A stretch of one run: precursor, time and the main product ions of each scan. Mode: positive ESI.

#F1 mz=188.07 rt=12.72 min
S (above 30% of base peak): 145.99. M (10-30%): 156.12 160.01 170.05 171.03 173.05. W (below 10%): 88.96 153.12 155.56.

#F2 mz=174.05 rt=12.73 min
S (above 30% of base peak): 131.91 158.89. M (10-30%): 141.73 145.09 146.01. W (below 10%): 117.97 140.83 143.83 156.11 157.10.

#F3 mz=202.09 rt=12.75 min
S (above 30% of base peak): 145.85 184.98. M (10-30%): 124.07 170.02 173.99. W (below 10%): 131.87 184.04 187.22.

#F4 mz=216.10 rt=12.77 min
S (above 30% of base peak): 173.90. M (10-30%): 173.03 197.96 199.07. W (below 10%): 132.93 152.11 158.84 160.06 184.12 187.96.

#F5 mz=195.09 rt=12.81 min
S (above 30% of base peak): 137.94 162.92. M (10-30%): 88.96 124.88 133.03 136.03 166.97 176.98. W (below 10%): 136.98 176.42.

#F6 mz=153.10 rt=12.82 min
S (above 30% of base peak): 84.02 120.87. M (10-30%): 82.94 110.91 134.96 135.97 139.01. W (below 10%): 93.03 108.86 112.05.

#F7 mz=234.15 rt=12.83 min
S (above 30% of base peak): 205.94 217.02. M (10-30%): 146.01 148.02 160.04 174.92 176.12 187.93 215.95. W (below 10%): 120.00.

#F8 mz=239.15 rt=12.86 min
S (above 30% of base peak): 181.99 195.02. M (10-30%): 90.91 197.01 206.93 221.06. W (below 10%): 161.05 165.00 170.96 183.04.

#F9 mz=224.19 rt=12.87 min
S (above 30% of base peak): 169.93 184.07. M (10-30%): 194.01 208.09 209.03. W (below 10%): 141.90 148.06 166.26 198.00 210.26.

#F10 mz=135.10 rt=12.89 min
S (above 30% of base peak): 102.84. M (10-30%): 90.02 107.13. W (below 10%): 116.05 116.98.

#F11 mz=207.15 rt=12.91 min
S (above 30% of base peak): 71.88 88.87 132.92 144.89 150.92. M (10-30%): 165.09 174.85 188.98. W (below 10%): 179.11 190.05.

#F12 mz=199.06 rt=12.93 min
S (above 30% of base peak): 71.90 124.97 125.99. M (10-30%): 135.06 138.89 166.92 181.04. W (below 10%): 99.93 163.08 171.03.

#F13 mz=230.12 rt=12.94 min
S (above 30% of base peak): 173.90 187.92. M (10-30%): 197.91 212.05 212.93. W (below 10%): 102.97 145.04 185.17 195.10 202.13.

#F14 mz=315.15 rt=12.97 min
S (above 30% of base peak): 170.09 315.17. M (10-30%): 154.11. W (below 10%): 186.16.

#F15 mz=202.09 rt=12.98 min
S (above 30% of base peak): 145.84. M (10-30%): 123.94 131.91 169.94 184.95. W (below 10%): 102.05 172.09 173.97 184.02.

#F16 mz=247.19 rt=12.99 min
S (above 30% of base peak): 132.86 159.92 170.99 182.00 193.14 203.05 216.99 231.02 232.19. M (10-30%): 213.20.

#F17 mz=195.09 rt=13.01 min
S (above 30% of base peak): 137.97 162.89 177.02. M (10-30%): 89.00. W (below 10%): 120.97 124.89 132.94 135.88 139.05 167.06.

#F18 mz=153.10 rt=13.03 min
S (above 30% of base peak): 82.90 83.96 95.00 120.81 135.13. M (10-30%): 92.83 107.02 108.96 124.95 135.95.

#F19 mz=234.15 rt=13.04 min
S (above 30% of base peak): 147.88 206.10 216.95. M (10-30%): 146.02 159.98 176.16 188.07 215.94. W (below 10%): 120.04 175.10.

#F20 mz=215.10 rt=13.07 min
S (above 30% of base peak): 105.98 151.02 170.83 173.04 186.96 197.03. M (10-30%): 169.02 183.04 186.14 198.05.

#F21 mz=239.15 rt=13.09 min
S (above 30% of base peak): 181.99 220.91. M (10-30%): 193.06 195.11. W (below 10%): 90.80 165.13 165.85 170.97 197.07 206.97.

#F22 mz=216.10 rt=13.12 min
S (above 30% of base peak): 173.91 199.06. M (10-30%): 170.95 173.08 187.09 189.09 198.04. W (below 10%): 130.70 135.04 188.02.

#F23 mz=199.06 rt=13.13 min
S (above 30% of base peak): 71.89 124.93 125.98 166.85 181.03. M (10-30%): 134.91 162.98 170.93. W (below 10%): 87.00 111.06.

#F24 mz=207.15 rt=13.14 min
S (above 30% of base peak): 88.88 132.93 145.05 150.97. M (10-30%): 72.01 164.94 174.98 189.12. W (below 10%): 146.93 178.97.

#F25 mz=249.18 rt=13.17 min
S (above 30% of base peak): 203.11 231.12. M (10-30%): 132.89 174.99 181.95 193.05 216.84 221.16 232.11. W (below 10%): 165.10.

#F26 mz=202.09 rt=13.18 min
S (above 30% of base peak): 145.86 169.93. M (10-30%): 184.14 184.96. W (below 10%): 123.89 131.93 145.15 174.09.

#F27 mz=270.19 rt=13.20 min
S (above 30% of base peak): 198.97 254.11 255.11. M (10-30%): 89.98 226.04 230.05 239.97. W (below 10%): 171.14 228.25 237.01.

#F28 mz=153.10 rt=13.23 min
S (above 30% of base peak): 83.99 120.81. M (10-30%): 69.01 81.01 83.07 94.92 134.95 135.71. W (below 10%): 96.89 124.88.

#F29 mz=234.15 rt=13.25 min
S (above 30% of base peak): 148.03 217.08. M (10-30%): 146.06 159.99 176.05 188.04 206.00. W (below 10%): 119.95 174.99 202.04.

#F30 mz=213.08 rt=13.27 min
S (above 30% of base peak): 78.07 171.00 181.03 194.88. M (10-30%): 72.01 82.88 138.97 140.95 177.03 196.15.

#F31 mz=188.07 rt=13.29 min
S (above 30% of base peak): 145.86. M (10-30%): 131.92 155.98 170.01 171.01 172.89. W (below 10%): 87.89 88.91 118.80 128.04.

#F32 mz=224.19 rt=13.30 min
S (above 30% of base peak): 169.98 183.97. M (10-30%): 141.98 208.12. W (below 10%): 140.98 180.08 183.10 193.97 198.07 208.98.

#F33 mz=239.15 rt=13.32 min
S (above 30% of base peak): 181.97 195.06 220.93. M (10-30%): 90.88 182.92 193.04 196.91 207.06. W (below 10%): 163.07 170.91.

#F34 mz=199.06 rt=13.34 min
S (above 30% of base peak): 71.92 125.93 166.93 180.94. M (10-30%): 110.97 124.87 134.82. W (below 10%): 108.82 139.00 163.10.

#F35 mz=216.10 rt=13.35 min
S (above 30% of base peak): 173.93 198.95. M (10-30%): 171.08 172.92 198.02. W (below 10%): 131.83 133.01 184.10 187.10 187.99.

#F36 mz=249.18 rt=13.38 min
S (above 30% of base peak): 189.10 192.99 203.10 231.14. M (10-30%): 133.02 149.12 159.88 161.17 182.06 216.89.

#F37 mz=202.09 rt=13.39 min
S (above 30% of base peak): 145.85 169.98. M (10-30%): 123.96 174.11 185.03. W (below 10%): 131.91 184.10.

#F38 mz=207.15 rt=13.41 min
S (above 30% of base peak): 132.88 150.91 174.93. M (10-30%): 71.95 88.82 128.98 144.91 164.97 189.09. W (below 10%): 189.97.

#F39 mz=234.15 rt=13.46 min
S (above 30% of base peak): 147.94 206.12 217.01. M (10-30%): 145.92 159.96 174.95 176.06 188.03. W (below 10%): 119.15 216.08.

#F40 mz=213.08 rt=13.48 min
S (above 30% of base peak): 71.94 77.83 87.98 109.00 140.94 171.16 181.05 195.02. M (10-30%): 139.02 152.90.

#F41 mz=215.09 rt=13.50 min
S (above 30% of base peak): 106.00 150.94 170.83 182.87 186.99 196.97. M (10-30%): 159.07 172.08 185.84 197.99.

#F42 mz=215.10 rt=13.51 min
S (above 30% of base peak): 150.95 183.04 186.96 197.02. M (10-30%): 105.95 158.97 170.83 185.88. W (below 10%): 118.94 145.00.

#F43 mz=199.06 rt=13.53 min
S (above 30% of base peak): 71.93 125.04 125.93 166.83. M (10-30%): 127.91 134.87 141.02 181.14. W (below 10%): 96.87 162.85.

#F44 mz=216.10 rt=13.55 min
S (above 30% of base peak): 173.90 199.03. M (10-30%): 171.04 173.06 197.96. W (below 10%): 132.98 151.85 159.12 160.05 180.97.

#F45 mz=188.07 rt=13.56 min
S (above 30% of base peak): 145.88 156.19 169.96. M (10-30%): 87.79 110.01 159.04 160.00 171.03 172.91. W (below 10%): 137.79.

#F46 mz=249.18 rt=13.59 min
S (above 30% of base peak): 193.05. M (10-30%): 175.08 181.86 188.89 203.02 216.96 231.19 233.05. W (below 10%): 119.05 216.29.

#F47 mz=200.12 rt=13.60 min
S (above 30% of base peak): 145.87. M (10-30%): 169.93 185.11. W (below 10%): 123.93 131.99 173.88.

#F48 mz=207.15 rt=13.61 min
S (above 30% of base peak): 88.85 132.88 150.95. M (10-30%): 71.87 144.93 165.03 174.93 189.09. W (below 10%): 160.94 162.98.

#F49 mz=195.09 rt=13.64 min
S (above 30% of base peak): 137.92 162.90. M (10-30%): 88.95 132.85 177.07. W (below 10%): 96.80 149.05 152.87 167.08 177.82.

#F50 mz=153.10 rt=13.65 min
S (above 30% of base peak): 83.93 120.89. M (10-30%): 82.97 95.04 124.97. W (below 10%): 78.80 80.92 118.03 139.05.

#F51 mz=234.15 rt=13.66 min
S (above 30% of base peak): 148.08 188.06 216.98. M (10-30%): 160.00 175.01 176.12 205.94 216.09. W (below 10%): 119.93 146.06.

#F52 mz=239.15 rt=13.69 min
S (above 30% of base peak): 119.07 182.04 195.06 207.10 221.12. M (10-30%): 77.95 90.98 164.83 183.05 197.02.

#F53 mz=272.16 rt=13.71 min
S (above 30% of base peak): 179.09. M (10-30%): 119.09 272.20 272.26. W (below 10%): 66.08 101.71 104.07 112.28 222.75 239.07.

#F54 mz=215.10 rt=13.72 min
S (above 30% of base peak): 105.89 150.93 170.86 183.08 186.16 186.86. M (10-30%): 158.91 182.55 197.05 198.15.

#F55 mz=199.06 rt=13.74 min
S (above 30% of base peak): 125.02 125.98 166.86. M (10-30%): 71.92 140.90 164.06 181.03 182.09. W (below 10%): 96.98 155.97.

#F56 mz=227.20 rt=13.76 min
S (above 30% of base peak): 158.77. M (10-30%): 195.00 209.00. W (below 10%): 90.78 170.09 170.92 184.07 185.03 191.12.

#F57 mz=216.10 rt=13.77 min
S (above 30% of base peak): 173.92 198.96. M (10-30%): 170.92 173.08 183.90 198.09. W (below 10%): 104.03 132.95 157.01 181.07.

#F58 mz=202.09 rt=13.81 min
S (above 30% of base peak): 145.90 169.90. M (10-30%): 123.95 174.06 184.96. W (below 10%): 129.99 132.00 184.03.

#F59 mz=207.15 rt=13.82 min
S (above 30% of base peak): 88.88 132.89 144.98 150.94 174.95. M (10-30%): 71.83 165.01 189.03. W (below 10%): 90.85 190.45.

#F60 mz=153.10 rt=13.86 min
S (above 30% of base peak): 120.83. M (10-30%): 83.01 83.98 110.95 119.63 125.12 135.03 139.10. W (below 10%): 95.08 135.98.

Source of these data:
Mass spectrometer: LTQ Orbitrap XL
Study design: Non-target screening of polar organic contaminants in Swiss wastewater effluent using high resolution MS/MS.
Preparation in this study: LC-HRMS/MS on LTQ Orbitrap XL, positive electrospray ionization mode.
Method: positive mode, LTQ Orbitrap XL
Material: wastewater effluent
Dataset: Characterising Swiss Wastewater with HR-MS/MS 2014
